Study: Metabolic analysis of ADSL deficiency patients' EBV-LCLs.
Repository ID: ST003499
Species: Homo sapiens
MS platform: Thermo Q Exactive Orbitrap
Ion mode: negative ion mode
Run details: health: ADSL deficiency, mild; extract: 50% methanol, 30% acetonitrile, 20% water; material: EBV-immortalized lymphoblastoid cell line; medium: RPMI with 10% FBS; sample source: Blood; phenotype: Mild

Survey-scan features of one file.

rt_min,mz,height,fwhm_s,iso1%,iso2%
5.21,283.078,1.2e5,63,-,-
5.21,268.925,8.2e4,76,-,-
5.24,129.092,7.1e5,10,-,-
5.24,151.026,7.0e5,23,-,-
5.24,96.978,3.2e5,248,-,-
5.24,76.970,2.9e5,15,-,-
5.24,94.992,6.2e4,37,-,-
5.26,125.900,2.4e5,20,-,-
5.26,310.903,6.9e4,67,-,-
5.26,269.249,5.1e4,20,-,-
5.26,234.922,5.0e4,79,-,-
5.26,183.139,4.9e4,44,-,-
5.28,203.083,5.1e5,19,14,-
5.28,225.065,4.9e4,16,-,-
5.30,219.207,5.7e4,22,-,-
5.30,310.878,5.3e4,86,-,-
5.32,85.030,4.3e5,10,-,-
5.32,259.130,7.4e4,30,-,-
5.34,180.034,1.4e5,24,-,-
5.34,219.165,1.2e5,91,-,-
5.34,156.943,8.3e4,116,-,-
5.36,313.931,1.1e5,75,-,-
5.38,144.975,4.5e5,130,-,-
5.43,377.983,9.8e4,89,-,-
5.45,334.897,2.1e5,86,-,-
5.45,72.009,6.8e4,130,-,-
5.47,78.919,2.6e5,13,-,-
5.47,94.984,5.8e4,22,-,-
5.47,173.057,5.1e4,27,-,-
5.49,312.915,9.8e4,89,-,-
5.49,152.996,7.3e4,20,-,-
5.51,235.954,2.1e5,91,-,-
5.51,233.924,7.4e4,63,-,-
5.51,208.935,6.2e4,20,-,-
5.51,131.013,5.7e4,98,-,-
5.51,155.947,4.9e4,13,-,-
5.53,85.030,3.9e5,8,-,-
5.53,76.970,3.1e5,14,-,-
5.53,80.917,3.1e5,100,-,-
5.53,272.884,1.0e5,95,-,-
5.53,195.906,9.8e4,101,-,-
5.55,194.906,5.9e5,135,-,-
5.55,294.904,2.0e5,98,-,-
5.55,206.047,1.9e5,129,-,-
5.55,159.041,4.8e4,31,-,-
5.57,129.092,7.2e5,6,-,-
5.57,228.932,5.4e5,116,-,-
5.57,78.919,2.7e5,6,-,-
5.57,96.985,9.1e4,133,-,-
5.57,242.078,6.3e4,20,-,-
5.60,173.957,3.0e5,105,17,-
5.62,154.947,4.3e5,99,-,-
5.64,95.980,4.2e5,22,-,-
5.64,125.900,2.1e5,18,-,-
5.64,117.929,6.4e4,109,-,-
5.64,222.915,5.1e4,68,-,-
5.66,116.929,4.5e5,52,-,-
5.66,220.083,5.1e4,50,-,-
5.68,105.019,1.2e5,29,-,-
5.68,94.993,5.0e4,8,-,-
5.70,85.030,4.0e5,18,-,-
5.70,400.868,1.4e5,71,-,-
5.70,243.062,1.0e5,18,-,-
5.70,146.082,1.0e5,19,-,-
5.70,244.906,6.8e4,74,-,-
5.72,95.980,4.2e5,5,-,-
5.72,222.765,4.1e5,61,-,-
5.72,312.012,1.3e5,95,-,-
5.72,132.030,4.9e4,36,-,-
5.74,129.092,6.7e5,11,10,-
5.74,78.919,5.9e5,10,-,-
5.74,76.970,3.3e5,13,-,-
5.74,258.782,6.3e4,23,-,-
5.74,171.078,6.0e4,47,-,-
5.77,224.763,3.2e5,72,-,-
5.77,103.015,4.8e4,77,-,-
5.79,142.917,3.7e5,17,-,-
5.79,252.884,3.1e5,32,-,-
5.79,330.862,7.8e4,29,-,-
5.81,194.940,5.6e4,94,-,-
5.83,302.007,1.0e5,28,-,-
5.83,290.030,8.6e4,98,-,-
5.83,272.922,7.3e4,96,-,-
5.83,163.077,5.3e4,32,-,-
5.85,102.056,6.3e5,260,-,-
5.85,78.919,6.2e5,6,-,-
5.85,171.848,2.4e5,24,-,-
5.85,220.767,1.7e5,47,-,-
5.85,191.104,8.0e4,16,-,-
5.85,172.024,4.9e4,23,-,-
5.87,80.917,7.1e5,25,-,-
5.87,169.850,6.9e5,29,-,-
5.87,332.860,9.1e4,28,-,-
5.87,160.849,6.7e4,52,-,-
5.87,158.851,5.1e4,42,-,-
5.87,219.142,5.1e4,59,-,-
5.89,226.761,7.9e4,39,-,-
5.89,163.897,6.0e4,25,-,-
5.89,165.894,5.6e4,24,-,-
5.91,167.852,4.6e5,29,-,-
5.91,140.919,3.7e5,28,-,-
5.91,254.882,3.5e5,32,-,-
5.91,149.046,2.8e5,35,-,-
5.91,266.741,8.7e4,68,-,-
5.94,142.917,3.9e5,14,-,-
5.94,76.970,3.0e5,8,-,-
5.94,300.009,1.0e5,30,-,-
5.94,249.782,7.5e4,27,-,-
5.96,208.098,6.4e4,117,-,-
5.96,111.009,5.6e4,37,-,-
5.98,124.135,7.1e4,9,-,-
5.98,271.119,5.9e4,52,-,-
5.98,94.977,5.9e4,58,-,-
5.98,219.207,5.6e4,11,-,-
5.98,124.107,5.3e4,9,-,-
6.00,164.114,1.7e5,24,-,-
6.00,250.037,1.4e5,108,-,-
6.00,269.103,7.3e4,19,-,-
6.00,272.019,5.4e4,37,-,-
6.02,124.117,1.6e5,14,-,-
6.02,189.077,8.3e4,34,-,-
6.02,268.740,7.7e4,109,-,-
6.02,311.114,5.0e4,20,-,-
6.04,146.966,3.3e5,91,-,-
6.04,271.234,1.7e5,19,-,-
6.04,386.183,6.6e4,21,-,-
6.04,220.110,5.6e4,16,-,-
6.06,80.917,4.2e5,8,-,-
6.06,208.104,9.4e4,25,-,-
6.06,216.830,7.3e4,15,-,-
6.06,330.171,5.9e4,15,-,-
6.06,263.183,5.7e4,13,-,-
6.06,442.015,5.3e4,15,-,-
6.08,129.092,6.6e5,21,-,-
6.08,123.116,5.2e5,21,-,-
6.08,103.999,5.1e5,130,-,-
6.08,298.087,2.9e5,21,-,-
6.08,117.075,1.4e5,23,-,-
6.08,336.051,6.4e4,19,-,-
6.08,270.079,6.4e4,18,-,-
6.08,152.117,5.4e4,8,-,-
6.08,160.949,4.9e4,19,-,-
6.10,80.012,4.0e5,149,-,-
6.10,76.970,3.0e5,18,-,-
6.10,125.119,9.8e4,16,-,-
6.10,225.796,9.0e4,13,-,-
6.10,376.043,7.2e4,19,-,-
6.10,305.176,5.1e4,6,-,-
6.10,219.209,4.8e4,8,-,-
6.15,127.897,1.9e5,23,-,-
6.15,124.118,1.3e5,15,-,-
6.15,114.936,9.5e4,16,-,-
6.15,297.135,5.4e4,11,-,-
6.15,222.792,5.3e4,11,-,-
6.17,125.900,4.2e5,14,-,-
6.17,221.801,9.6e4,15,-,-
6.17,167.071,5.9e4,14,-,-
6.19,212.024,1.6e5,40,-,-
6.19,223.798,1.5e5,15,-,-
6.19,137.036,5.7e4,15,-,-
6.21,220.008,1.5e5,26,-,-
6.21,219.165,1.2e5,109,-,-
6.21,182.080,8.4e4,11,-,-
6.23,151.061,3.0e5,19,-,-
6.23,214.783,6.8e4,20,-,-
6.25,246.898,9.9e4,14,-,-
6.25,219.190,5.0e4,23,-,-
6.27,123.045,4.9e4,13,-,-
6.29,103.999,4.1e5,6,-,-
6.29,180.926,1.6e5,13,-,-
6.29,216.781,6.5e4,14,-,-
6.29,219.210,6.1e4,13,-,-
6.29,230.987,5.1e4,44,-,-
6.29,286.891,5.1e4,11,-,-
6.29,224.804,5.0e4,16,-,-
6.31,136.892,6.9e5,7,-,-
6.31,92.928,3.3e5,5,-,-
6.31,166.040,5.0e4,24,-,-
6.33,182.923,8.1e4,10,-,-
6.33,200.889,6.6e4,10,-,-
6.33,158.944,6.5e4,14,-,-
6.33,163.113,5.3e4,14,-,-
6.35,197.808,1.7e5,28,-,-
6.38,172.015,1.2e5,14,-,-
6.38,224.013,1.1e5,16,-,-
6.38,198.892,1.1e5,10,-,-
6.40,178.843,5.3e4,25,-,-
6.42,308.996,1.5e5,23,-,-
6.42,125.900,1.1e5,6,-,-
6.42,174.839,8.1e4,14,-,-
6.44,115.059,6.0e5,9,-,-
6.44,137.892,1.8e5,33,-,-
6.44,147.030,1.5e5,106,-,-
6.44,247.923,1.1e5,16,-,-
6.44,242.062,9.1e4,23,-,-
6.44,99.020,6.1e4,13,-,-
6.46,174.829,6.0e5,33,-,-
6.46,103.999,5.9e5,13,-,-
6.46,173.829,5.1e5,26,-,-
6.46,85.030,3.9e5,14,-,-
